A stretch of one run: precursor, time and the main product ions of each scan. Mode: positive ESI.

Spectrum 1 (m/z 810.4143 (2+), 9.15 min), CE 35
#m/z	intensité
308.213	32
666.076	96
680.095	488
681.198	113
722.654	125
723.587	42
736.613	1000
737.575	188
788.075	144
788.925	33
794.062	35
801.352	32
802.023	288
994.480	40
1065.488	85
1066.429	46
1164.456	213
1165.550	132
1166.500	34
1221.508	61
1222.468	50

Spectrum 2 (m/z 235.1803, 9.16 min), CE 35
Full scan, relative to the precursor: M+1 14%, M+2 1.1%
#m/z	intensité
86.038	1000
87.055	69
166.057	268
167.140	32
221.103	34

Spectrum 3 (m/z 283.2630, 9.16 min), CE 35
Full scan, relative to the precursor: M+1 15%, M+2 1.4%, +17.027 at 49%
#m/z	intensité
83.079	36
107.133	58
109.039	160
111.081	38
121.101	134
135.110	232
137.178	64
149.118	188
151.151	81
155.011	35
163.127	125
165.170	66
169.117	56
177.221	62
191.153	59
241.155	36
247.245	550
265.178	1000
267.052	64

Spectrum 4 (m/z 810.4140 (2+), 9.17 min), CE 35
#m/z	intensité
308.169	40
439.261	46
456.397	40
666.110	203
667.091	44
679.838	551
680.584	449
681.424	60
722.606	235
723.576	37
727.596	48
736.287	1000
736.921	782
737.534	268
788.099	213
789.034	71
793.258	80
794.027	48
801.764	197
802.603	40
994.391	64
1065.437	150
1066.535	77
1164.457	318
1165.439	162
1166.493	57
1221.569	133
1222.546	75

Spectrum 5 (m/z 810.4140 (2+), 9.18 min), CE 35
#m/z	intensité
308.260	40
665.903	139
666.793	110
680.078	783
681.053	159
722.382	114
723.077	123
727.721	44
728.680	38
736.292	946
737.069	1000
738.079	84
787.801	136
788.539	166
793.167	100
794.150	56
801.796	401
802.584	104
994.413	71
995.462	41
1065.424	145
1066.513	75
1164.415	314
1165.502	209
1166.508	67
1221.505	132
1222.534	93
1223.588	38

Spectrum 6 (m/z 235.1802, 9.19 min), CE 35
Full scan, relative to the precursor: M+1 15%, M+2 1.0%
#m/z	intensité
86.034	1000
87.103	59
151.098	31
166.093	232

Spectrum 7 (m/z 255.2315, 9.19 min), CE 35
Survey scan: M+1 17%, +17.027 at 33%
#m/z	intensité
79.078	33
81.025	139
83.084	43
93.112	31
95.088	149
99.119	38
107.032	40
111.037	51
121.130	166
123.054	202
125.085	32
127.152	46
141.070	92
149.133	189
163.172	127
167.140	31
177.127	41
212.988	42
219.144	518
225.207	43
237.155	1000

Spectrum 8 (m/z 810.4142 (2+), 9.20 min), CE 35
#m/z	intensité
308.198	48
665.921	123
666.675	121
680.017	793
681.034	220
722.620	233
723.631	41
727.847	64
736.394	1000
737.065	872
738.056	77
787.961	182
788.877	117
793.161	61
794.012	59
801.880	285
994.450	84
995.369	36
1065.514	149
1066.399	63
1067.514	32
1164.520	325
1165.552	163
1166.485	65
1221.490	97
1222.531	101
1223.579	35

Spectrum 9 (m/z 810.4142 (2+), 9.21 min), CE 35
#m/z	intensité
308.288	39
456.325	34
666.069	188
667.074	57
680.091	688
680.936	113
681.544	38
722.723	195
723.675	42
727.621	33
736.382	805
737.134	1000
788.283	237
793.108	86
794.033	61
801.804	370
802.536	125
994.429	71
995.450	33
1065.500	139
1066.561	78
1164.464	264
1165.550	166
1166.579	54
1221.422	103
1222.534	77
1223.502	32

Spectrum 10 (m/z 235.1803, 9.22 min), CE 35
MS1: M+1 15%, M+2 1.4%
#m/z	intensité
86.051	1000
87.044	58
151.051	37
166.053	234
167.135	31

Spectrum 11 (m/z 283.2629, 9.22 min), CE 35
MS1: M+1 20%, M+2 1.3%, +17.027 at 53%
#m/z	intensité
93.124	46
95.127	269
97.124	64
109.069	192
111.081	37
121.162	116
123.120	81
135.168	227
151.112	67
155.090	38
163.213	114
169.170	49
177.195	77
191.198	74
205.257	33
241.147	36
247.249	525
265.196	1000
267.078	63

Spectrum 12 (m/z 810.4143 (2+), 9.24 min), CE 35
#m/z	intensité
666.068	143
680.095	554
681.186	94
722.373	96
723.180	85
727.596	31
736.582	1000
737.596	205
787.934	107
788.575	38
793.669	51
801.864	157
994.438	45
1065.443	67
1066.430	57
1164.450	175
1165.562	105
1166.533	45
1221.557	83
1222.530	52

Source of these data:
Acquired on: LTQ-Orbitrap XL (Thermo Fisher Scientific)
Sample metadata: a blank or control run
Title: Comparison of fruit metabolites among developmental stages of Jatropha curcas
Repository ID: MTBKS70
